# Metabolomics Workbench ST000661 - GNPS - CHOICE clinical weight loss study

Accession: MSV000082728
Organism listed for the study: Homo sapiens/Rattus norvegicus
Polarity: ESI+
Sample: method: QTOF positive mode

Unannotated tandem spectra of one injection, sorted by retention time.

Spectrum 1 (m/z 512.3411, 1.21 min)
low at m/z 86.0984.
mid at m/z 459.3806 477.3692 494.0098.
high at m/z 184.0696 468.3611.
top at m/z 512.3345.

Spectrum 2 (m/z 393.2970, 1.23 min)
low at m/z 57.0752 115.0752 116.9661 116.9768 121.0275 150.0218 195.0364 302.1943 375.2809.
mid at m/z 167.0316 209.1262 291.2278 292.2011 357.2825.
high at m/z 149.0233 393.2976.
top at m/z 376.2564.

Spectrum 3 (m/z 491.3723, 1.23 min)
low at m/z 195.0315 431.2455.
mid at m/z 116.9684 317.1027 341.2455 390.9657 403.3485 431.1678 437.3497.
top at m/z 491.3654.

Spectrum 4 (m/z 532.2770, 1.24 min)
low at m/z 125.0005 162.9454.
mid at m/z 104.1103 184.0719 473.2058.
top at m/z 532.2736.

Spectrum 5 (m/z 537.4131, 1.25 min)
mid at m/z 195.0345 259.2058 291.2398 326.9749 389.3371 405.3028 450.1476 483.3862 484.3722 501.3865 502.3913 502.4239 519.2960.
high at m/z 465.3717 479.1992 501.3999.
top at m/z 519.4005 537.4135.

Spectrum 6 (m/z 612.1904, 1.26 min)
low at m/z 205.0481 213.1683 215.1407 483.2521 595.1986.
mid at m/z 223.0572 279.1152 335.1865 539.0948 539.1102.
top at m/z 595.1610 612.1866.

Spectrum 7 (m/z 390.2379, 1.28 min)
low at m/z 57.0729 57.0817 114.9530 135.9789 135.9888 159.0202 195.0574 223.1075 330.0189.
mid at m/z 117.9719 134.9794 152.9911 306.1819.
high at m/z 372.0567 390.2403.
top at m/z 116.9680 195.0358 196.0393.

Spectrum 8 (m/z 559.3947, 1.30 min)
low at m/z 162.9521 195.0352 319.1976 499.0125 502.2602 518.2846 526.3423 542.2192.
mid at m/z 500.2219.
top at m/z 559.3959.

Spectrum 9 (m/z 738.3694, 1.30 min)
low at m/z 104.1095 543.3251 678.2871.
mid at m/z 184.0743 526.3290 738.3663.
top at m/z 544.3383.

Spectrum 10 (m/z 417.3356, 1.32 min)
low at m/z 147.1169.
mid at m/z 296.9967.
high at m/z 381.3225 399.3299.
top at m/z 417.3312.

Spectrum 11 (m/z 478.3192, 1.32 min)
low at m/z 109.1115 135.1157 195.0315 209.1120 337.2990.
mid at m/z 306.2769 450.1993 460.1844.
top at m/z 337.2719.

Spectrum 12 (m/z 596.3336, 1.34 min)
low at m/z 86.1031 104.1088 125.0058 184.0936 259.0128 402.1866 402.2010 446.7544 537.2542 537.2640 542.3176 550.1608 550.1856 594.3036.
mid at m/z 401.1887.
high at m/z 184.0730.
top at m/z 596.3345.

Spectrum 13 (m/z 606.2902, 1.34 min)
mid at m/z 217.0166 412.0495 575.2725.
high at m/z 547.2173.
top at m/z 606.2878.

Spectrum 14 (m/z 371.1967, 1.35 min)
low at m/z 130.9819 147.1148 147.1345 159.0397 211.0544 219.0809 232.9809 293.0047 353.0610.
mid at m/z 116.9680 215.0822 267.0033 268.9479 310.9989 329.0066.
high at m/z 159.0195 195.0370.
top at m/z 371.1989.

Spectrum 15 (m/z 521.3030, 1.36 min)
low at m/z 86.0985 105.1114 166.0629 258.1102 338.2779 444.2574 502.3214 519.7189.
mid at m/z 104.1086 125.0010 185.0757.
high at m/z 503.3297.
top at m/z 184.0736.

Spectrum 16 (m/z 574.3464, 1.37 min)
low at m/z 572.3839.
mid at m/z 83.0537 135.0197 150.0292 165.0309 184.0739 185.0767 186.0809 204.0625 228.0437 246.0490 274.0864 322.1030 353.1938.
high at m/z 204.0410.
top at m/z 176.0107 368.0650 574.3431.

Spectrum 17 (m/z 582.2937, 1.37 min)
low at m/z 104.1086 319.1978 530.7333 547.4246.
mid at m/z 343.1971 523.2207 526.2635 580.4691.
top at m/z 582.2927.

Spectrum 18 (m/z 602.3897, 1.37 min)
low at m/z 361.2812 542.3016 542.3217.
mid at m/z 104.1084 184.0729 526.3293 602.3936.
top at m/z 544.3387.

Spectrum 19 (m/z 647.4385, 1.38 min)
low at m/z 116.9681 217.0084 217.0188 587.3972 629.2382 630.2700.
mid at m/z 104.1073 319.1984 586.1954 629.2894.
top at m/z 647.4405.

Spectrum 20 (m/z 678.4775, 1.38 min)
low at m/z 121.0684 131.0743 133.0855 167.1074 221.1350 247.2195 335.2661 535.3073 558.2919 575.1422 618.2308 661.2278 661.4729 676.3925.
mid at m/z 291.2321 618.3125 661.4465.
top at m/z 678.4752.

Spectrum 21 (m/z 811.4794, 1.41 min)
low at m/z 483.2422 520.3375 522.2778 522.3134 539.3203 544.3198 551.3030 551.8021 617.2089.
mid at m/z 104.1092 617.1791.
top at m/z 811.4796.

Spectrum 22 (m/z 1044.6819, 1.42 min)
low at m/z 184.0740 483.2466 502.3193 525.3439 525.3789 558.2953 566.3180 567.3218 594.3088 623.4229 799.4766 1039.6443.
mid at m/z 526.3480 542.3221 543.3232 1039.6721.
high at m/z 520.3386.
top at m/z 1044.6754.

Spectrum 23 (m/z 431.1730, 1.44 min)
low at m/z 134.9780 147.0206 159.0806 205.0378 215.1414 241.0632 243.0182 271.2051 279.1111 297.1264 335.1751.
mid at m/z 116.9685 223.0506 319.0473 375.1109.
high at m/z 195.0359 237.0820.
top at m/z 431.1741.

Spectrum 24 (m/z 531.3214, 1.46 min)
low at m/z 103.0375 120.0894 133.1027 134.1055 157.0447 157.1060 269.2370 317.2654 331.2825.
mid at m/z 203.1769 204.1827 307.1871 389.2698 470.1733 471.2706 472.2479.
high at m/z 531.3230.
top at m/z 390.2713.

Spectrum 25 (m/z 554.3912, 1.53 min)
low at m/z 125.0019 365.1674 478.3227 496.3840 537.4137.
mid at m/z 413.2703 519.4017 554.3898.
high at m/z 184.0727.
top at m/z 496.3402.

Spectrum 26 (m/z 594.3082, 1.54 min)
low at m/z 104.1084 104.1177 162.9445 174.9536 195.0370 240.0901 296.0604 419.1879 475.2146 475.2409 478.2948 535.2399 592.4410.
mid at m/z 431.1894 478.2655 534.1936 534.2817.
top at m/z 594.3068.

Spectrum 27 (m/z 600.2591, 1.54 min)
low at m/z 59.0906 598.3456.
mid at m/z 559.1514.
high at m/z 59.0650.
top at m/z 600.2567.

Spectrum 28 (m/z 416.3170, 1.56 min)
low at m/z 67.0595 323.2725.
mid at m/z 187.1451 215.1819 241.1932 323.2864 341.2921.
top at m/z 416.3168.

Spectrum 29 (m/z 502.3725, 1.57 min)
low at m/z 263.2546.
mid at m/z 133.0891 161.0216 165.0924 177.1136 232.9832 247.2082 250.9869 271.1556 291.2317 359.2287 361.2760 479.2233.
high at m/z 313.2771 359.2060 443.2805.
top at m/z 461.1917 485.3467.

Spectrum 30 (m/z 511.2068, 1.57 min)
low at m/z 457.4039.
mid at m/z 232.9819 232.9914 390.9681 470.1533.
high at m/z 317.1791.
top at m/z 511.2072.

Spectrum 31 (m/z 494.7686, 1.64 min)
mid at m/z 184.0825.
high at m/z 184.0679.
top at m/z 416.3551 476.3814.

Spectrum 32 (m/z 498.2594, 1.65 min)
low at m/z 86.1008 127.0016 479.3209 496.7455.
mid at m/z 104.1097 105.1128 125.0009 166.0639 186.0786 313.2778 315.2796 478.3293 479.3396 496.3365.
high at m/z 185.0772 480.3346.
top at m/z 184.0731.

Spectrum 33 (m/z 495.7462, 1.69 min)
low at m/z 71.0752 86.1004 124.9994 258.1119 265.2170 419.2534 435.3793 464.7521.
mid at m/z 104.1073 104.1154 313.2751 417.3766 441.3781 459.3868 477.3878.
top at m/z 184.0733 478.3289.

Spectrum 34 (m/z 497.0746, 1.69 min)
low at m/z 258.1121 419.2541 494.7657.
mid at m/z 86.0982 104.1083 125.0006 185.0760 313.2767 479.3344.
high at m/z 478.3303.
top at m/z 184.0732.

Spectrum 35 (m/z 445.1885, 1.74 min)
low at m/z 146.8715 215.1543 241.0567 271.2116 279.1322 281.1272 297.1241 335.1852 341.0244.
mid at m/z 147.1204 195.0377 223.0517 232.9805 333.0644 335.1751 427.0126.
high at m/z 389.1292.
top at m/z 445.1910.

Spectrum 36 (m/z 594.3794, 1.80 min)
low at m/z 118.9247 125.0045 162.9464 295.1922 296.0512 475.2129 534.1618 534.3361 592.4041 592.5167.
mid at m/z 104.1093 419.1815 431.1866 478.2588 534.2870 535.2747.
high at m/z 184.0721.
top at m/z 594.3705.

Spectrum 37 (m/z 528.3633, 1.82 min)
low at m/z 161.0173 163.0148 184.0687 339.2896 339.3091 345.2973 457.1960 487.2122.
mid at m/z 104.1081 425.2680.
high at m/z 469.2882.
top at m/z 528.3643.

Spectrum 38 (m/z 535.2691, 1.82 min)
low at m/z 59.0720 195.0327.
mid at m/z 59.0632 476.2196.
top at m/z 535.2726.

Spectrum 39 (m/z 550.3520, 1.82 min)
low at m/z 104.1145 183.0415 195.0366 207.0377 491.2480.
mid at m/z 59.0631 60.0666 229.0003 435.1776 447.2430 509.3214.
top at m/z 184.0735 550.3495.

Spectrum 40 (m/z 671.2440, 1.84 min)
low at m/z 134.9783 152.9921 359.1076.
mid at m/z 116.9686 435.1735 555.1246.
high at m/z 671.2443.
top at m/z 195.0357.

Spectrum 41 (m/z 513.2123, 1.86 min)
low at m/z 393.1932 455.7137.
mid at m/z 250.9858.
high at m/z 513.2131.
top at m/z 457.1522.

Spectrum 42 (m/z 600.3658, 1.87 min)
low at m/z 104.1054 104.1270 243.9662 381.1088 467.1736 501.1842 540.1830 557.2126 559.3591 582.3639.
mid at m/z 125.0017 497.1880 539.2146 559.2158.
top at m/z 184.0726 600.3706.

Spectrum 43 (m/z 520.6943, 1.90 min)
low at m/z 406.3039.
mid at m/z 125.0007 262.1864 263.1319 390.3475 442.3919 461.2539 466.3800 484.3868 489.7819 490.7898 502.4319 503.3062 503.4019.
high at m/z 104.1085 502.3330.
top at m/z 184.0735 502.3978.

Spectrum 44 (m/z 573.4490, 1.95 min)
low at m/z 116.9715 148.8909 184.0731 457.1622 511.6016 513.3214 515.2330 571.5531.
mid at m/z 195.0348 232.9824 319.1946 555.4379 573.4571.
top at m/z 513.2230.

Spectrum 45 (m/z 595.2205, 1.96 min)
low at m/z 207.0694 340.9026 382.9503 382.9641 401.2390 457.1394 497.0916 498.1158 554.1646 577.0081 577.4904.
mid at m/z 314.9834 576.9650 576.9849.
high at m/z 595.2237.
top at m/z 401.1938 535.2066.

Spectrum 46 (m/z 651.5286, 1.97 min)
low at m/z 104.1097 185.0780 217.0219 219.1739 319.1856 355.2130 534.3334 534.3521 591.2917 595.2366 595.2641 633.4735.
mid at m/z 59.0652 184.0742 457.3250 457.3354 633.4256.
top at m/z 651.5311.

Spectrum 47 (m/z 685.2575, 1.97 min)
low at m/z 134.9821 152.9881 207.0360 229.0024 429.0907 491.3278 491.3727 683.1024.
mid at m/z 116.9686 435.1682.
top at m/z 195.0368 685.2609.

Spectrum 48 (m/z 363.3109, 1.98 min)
low at m/z 328.2556.
mid at m/z 363.3090.
high at m/z 195.0348 251.0542.
top at m/z 303.2152.

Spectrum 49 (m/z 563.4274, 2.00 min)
low at m/z 124.9970 247.1659 492.3352 545.4318.
mid at m/z 184.0727.
high at m/z 339.2499.
top at m/z 563.4272.

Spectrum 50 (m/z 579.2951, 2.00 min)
mid at m/z 57.0712 373.2277 458.2093.
high at m/z 59.0619 271.2029 467.0382.
top at m/z 355.2176 391.0149.

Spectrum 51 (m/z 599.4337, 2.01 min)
low at m/z 163.1122 219.1776 262.1141 337.1939 346.1768 470.2231 470.2416 532.3402.
mid at m/z 184.0718 337.2119 526.2899 581.3483.
top at m/z 319.1935 599.4337.

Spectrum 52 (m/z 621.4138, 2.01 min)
low at m/z 603.0184.
mid at m/z 184.0718 427.0021 561.3061.
top at m/z 621.4130.

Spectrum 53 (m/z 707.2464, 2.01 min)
low at m/z 104.1059 232.9831 445.0375 457.1877 604.2017.
mid at m/z 217.0175 324.9066 496.7637.
high at m/z 427.0133 513.2099.
top at m/z 457.1523 707.2449.

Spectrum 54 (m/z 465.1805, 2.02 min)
low at m/z 259.0391.
mid at m/z 113.0011 117.0124 147.0214 213.0626 259.0295 409.1255.
high at m/z 213.0527.
top at m/z 259.0124 465.1763.

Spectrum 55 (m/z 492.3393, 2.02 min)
low at m/z 82.9959 86.0944 163.0208 165.0346 215.0846 380.1207 435.1472.
mid at m/z 117.0124 183.0417 228.2726 230.0081 271.1612 418.1654 433.2821 435.1656 435.1795.
high at m/z 229.0017.
top at m/z 436.1727.

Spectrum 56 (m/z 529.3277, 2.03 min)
low at m/z 86.1000 184.0736 236.9825 240.1002 240.1155 290.9351 469.0654 499.8015.
mid at m/z 162.9488 327.2900 433.2072 445.1930 473.1348 492.3444.
high at m/z 104.1094.
top at m/z 529.3276.

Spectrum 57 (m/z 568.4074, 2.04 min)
low at m/z 104.1075 508.2936 508.7533.
mid at m/z 184.0738 492.3454.
top at m/z 510.3560.

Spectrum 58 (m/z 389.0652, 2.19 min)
low at m/z 114.9525 134.9793 152.9895 268.9464 329.0130 389.0688.
mid at m/z 371.0542.
high at m/z 116.9688.
top at m/z 195.0363.

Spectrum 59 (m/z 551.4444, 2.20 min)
low at m/z 57.0777 148.0305 195.0352 243.0749 323.0291 434.1698 439.1366 489.2146 510.3060 533.4713.
mid at m/z 322.0388 377.0928 433.1498 435.1609 490.2136.
high at m/z 378.0946 379.0972.
top at m/z 491.2234.

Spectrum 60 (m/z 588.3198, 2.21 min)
low at m/z 83.0863 196.0386 200.0403 218.0567 396.0770 528.1933 570.2355.
mid at m/z 100.1136 195.0345 394.0692 433.1452 433.1616 472.1075 531.1163 532.1237.
top at m/z 588.3203.
